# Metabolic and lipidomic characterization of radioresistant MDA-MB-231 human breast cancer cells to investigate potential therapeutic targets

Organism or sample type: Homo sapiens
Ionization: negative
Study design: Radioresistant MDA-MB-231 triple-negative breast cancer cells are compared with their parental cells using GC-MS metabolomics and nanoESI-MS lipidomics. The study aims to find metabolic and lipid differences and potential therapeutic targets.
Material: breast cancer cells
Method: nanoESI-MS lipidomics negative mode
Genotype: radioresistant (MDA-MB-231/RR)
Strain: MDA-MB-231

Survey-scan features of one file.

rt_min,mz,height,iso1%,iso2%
0.27,584.6,1.3e4,-,-
0.27,562.4,1.1e4,-,-
0.27,610.8,7.1e3,-,-
0.28,564.0,1.2e4,-,-
0.28,561.5,7.0e3,-,-
0.28,807.7,7.0e3,-,-
0.28,536.2,7.4e3,-,-
0.29,616.0,7.9e3,-,-
0.30,885.6,1.1e4,-,-
0.30,584.6,1.3e4,-,-
0.30,608.9,7.4e3,-,-
0.30,561.9,8.2e3,-,-
0.31,761.4,7.0e3,-,-
0.31,747.5,7.5e3,-,-
0.31,787.5,8.2e3,-,-
0.31,886.5,7.5e3,-,-
0.32,537.0,1.4e4,-,-
0.32,535.0,9.7e3,-,-
0.32,785.5,9.0e3,-,-
0.32,585.3,1.4e4,-,-
0.32,788.4,1.3e4,53,-
0.32,566.4,8.0e3,-,-
0.32,594.2,1.3e4,52,-
0.32,564.4,1.1e4,-,-
0.33,561.1,8.1e3,-,-
0.33,558.9,7.4e3,-,-
0.33,560.8,7.0e3,-,-
0.33,566.1,8.8e3,-,-
0.33,747.6,8.3e3,52,-
0.33,564.1,1.3e4,-,-
0.33,609.0,7.4e3,-,-
0.33,610.4,7.9e3,-,-
0.34,585.0,1.5e4,-,-
0.34,786.6,1.2e4,-,-
0.34,807.7,7.0e3,-,-
0.34,565.0,1.3e4,-,-
0.35,885.6,9.5e3,-,-
0.35,563.3,1.4e4,-,-
0.35,760.5,7.8e3,-,-
0.35,785.6,1.1e4,-,-
0.35,610.9,7.0e3,-,-
0.36,788.4,1.4e4,-,-
0.36,562.6,1.1e4,-,-
0.36,788.0,8.2e3,-,-
0.37,807.8,1.0e4,-,-
0.37,585.5,7.6e3,-,-
0.37,610.1,7.2e3,-,-
0.37,565.1,1.4e4,-,-
0.37,586.1,8.9e3,-,-
0.37,786.9,8.1e3,-,-
0.37,537.1,1.4e4,-,-
0.38,785.9,1.2e4,-,-
0.38,789.3,7.8e3,-,-
0.38,747.5,8.8e3,-,-
0.38,610.3,7.2e3,-,-
0.38,566.1,8.7e3,49,-
0.39,584.7,1.6e4,-,-
0.39,565.4,1.1e4,-,-
0.39,788.0,1.0e4,-,-
0.39,562.5,1.1e4,-,-
0.39,885.6,1.1e4,56,-
0.39,760.3,1.0e4,-,-
0.39,564.2,1.2e4,-,-
0.39,608.9,7.1e3,-,-
0.40,786.1,1.3e4,-,-
0.40,562.5,9.5e3,-,-
0.40,789.5,8.5e3,-,-
0.40,748.6,6.9e3,69,-
0.40,563.2,1.4e4,-,-
0.40,562.0,8.4e3,-,-
0.40,760.6,7.3e3,-,-
0.41,565.2,1.2e4,-,-
0.41,564.6,1.1e4,-,-
0.41,594.3,1.1e4,-,-
0.41,584.9,1.6e4,-,-
0.41,785.7,1.1e4,-,-
0.42,885.6,1.2e4,-,-
0.42,583.0,7.1e3,-,-
0.42,587.0,9.4e3,-,-
0.42,566.0,9.1e3,-,-
0.42,578.0,7.5e3,-,-
0.43,786.8,9.2e3,-,-
0.43,885.6,1.2e4,60,-
0.44,760.2,8.4e3,-,-
0.44,788.4,1.3e4,-,-
0.44,536.4,1.1e4,-,-
0.44,807.4,7.5e3,-,-
0.45,563.3,1.6e4,-,-
0.45,564.9,1.3e4,-,-
0.45,536.2,9.1e3,-,-
0.45,616.0,7.8e3,-,-
0.46,807.7,7.8e3,-,-
0.46,761.5,7.5e3,-,-
0.46,786.7,1.2e4,-,-
0.46,535.2,1.0e4,-,-
0.46,564.1,1.2e4,-,-
0.46,747.6,8.6e3,-,-
0.46,535.1,9.0e3,-,-
0.47,537.0,1.2e4,-,-
0.47,807.9,8.2e3,-,-
0.47,558.9,7.2e3,-,-
0.47,563.0,1.7e4,-,-
0.47,585.2,1.2e4,-,-
0.47,608.9,7.2e3,-,-
0.47,584.1,8.3e3,-,-
0.48,788.7,1.1e4,-,-
0.48,585.0,1.4e4,-,-
0.48,787.5,1.1e4,-,-
0.48,562.0,7.9e3,-,-
0.48,610.9,8.0e3,-,-
0.48,747.6,7.8e3,-,-
0.49,788.4,1.4e4,-,-
0.49,760.3,9.2e3,-,-
0.49,563.8,1.1e4,-,-
0.49,563.4,1.3e4,-,-
0.49,539.1,7.1e3,-,-
0.50,566.2,8.4e3,-,-
0.50,585.3,1.4e4,-,-
0.50,584.4,1.3e4,-,-
0.50,594.1,1.2e4,-,-
0.50,608.5,7.4e3,-,-
0.50,563.0,1.7e4,-,-
0.50,562.6,1.0e4,-,-
0.50,566.5,7.2e3,-,-
0.50,535.5,7.1e3,-,-
0.51,788.3,1.5e4,-,-
0.51,785.8,1.2e4,-,-
0.51,786.5,1.2e4,67,-
0.52,594.2,1.1e4,-,-
0.53,718.6,7.0e3,-,-
0.53,747.6,8.0e3,-,-
0.53,788.6,1.1e4,-,-
0.53,578.1,8.2e3,-,-
0.53,616.1,8.1e3,-,-
0.53,584.9,1.5e4,54,-
0.54,563.0,1.7e4,-,-
0.54,565.0,1.3e4,58,-
0.54,564.0,1.2e4,-,-
0.55,586.6,7.1e3,-,-
0.55,537.0,1.3e4,-,-
0.55,760.6,8.3e3,-,-
0.55,612.1,7.7e3,-,-
0.55,789.3,7.5e3,-,-
0.55,586.9,9.8e3,-,-
0.55,582.5,7.0e3,-,-
0.56,578.2,6.9e3,-,-
0.56,786.1,1.6e4,-,-
0.56,566.3,8.6e3,-,-
0.56,535.3,8.2e3,-,-
0.56,885.6,1.1e4,-,-
0.56,594.1,1.0e4,-,-
0.56,789.3,7.3e3,-,-
0.57,747.6,8.2e3,-,-
0.57,787.1,1.0e4,-,-
0.57,596.2,7.8e3,-,-
0.57,566.1,8.2e3,-,-
0.57,587.0,9.3e3,-,-
0.58,535.0,8.6e3,-,-
0.59,747.5,9.3e3,-,-
0.59,559.0,6.9e3,-,-
0.59,563.0,1.6e4,-,-
0.59,563.7,9.8e3,-,-
0.59,787.3,1.0e4,-,-
0.59,564.1,1.3e4,-,-
0.59,807.7,7.5e3,-,-
0.60,536.5,7.1e3,-,-
0.60,786.1,1.5e4,-,-
0.60,536.7,9.8e3,-,-
0.60,610.3,8.4e3,-,-
0.60,584.7,1.4e4,56,-
0.60,537.0,1.2e4,-,-
0.60,564.3,1.1e4,-,-
0.61,562.5,7.9e3,-,-
0.61,789.4,7.2e3,-,-
0.61,596.2,7.0e3,-,-
0.61,747.6,7.6e3,-,-
0.61,561.1,7.2e3,-,-
0.62,788.3,1.4e4,-,-
0.62,885.6,1.1e4,-,-
0.62,785.7,1.3e4,-,-
0.62,564.9,1.3e4,-,-
0.62,563.9,1.1e4,-,-
0.62,565.2,1.1e4,-,-
0.62,808.0,8.3e3,-,-
0.63,585.1,1.4e4,59,-
0.63,566.2,9.0e3,-,-
0.63,760.1,9.5e3,-,-
0.63,759.8,8.8e3,-,-
0.64,535.2,8.0e3,-,-
0.64,562.5,1.0e4,-,-
0.64,760.4,8.7e3,-,-
0.65,535.0,8.9e3,-,-
0.65,586.7,7.2e3,-,-
0.65,610.3,7.3e3,-,-
0.66,566.1,9.0e3,-,-
0.66,563.0,2.0e4,-,-
0.66,616.1,8.1e3,-,-
0.66,789.4,7.1e3,-,-
0.66,615.9,6.9e3,-,-
0.67,583.7,7.3e3,-,-
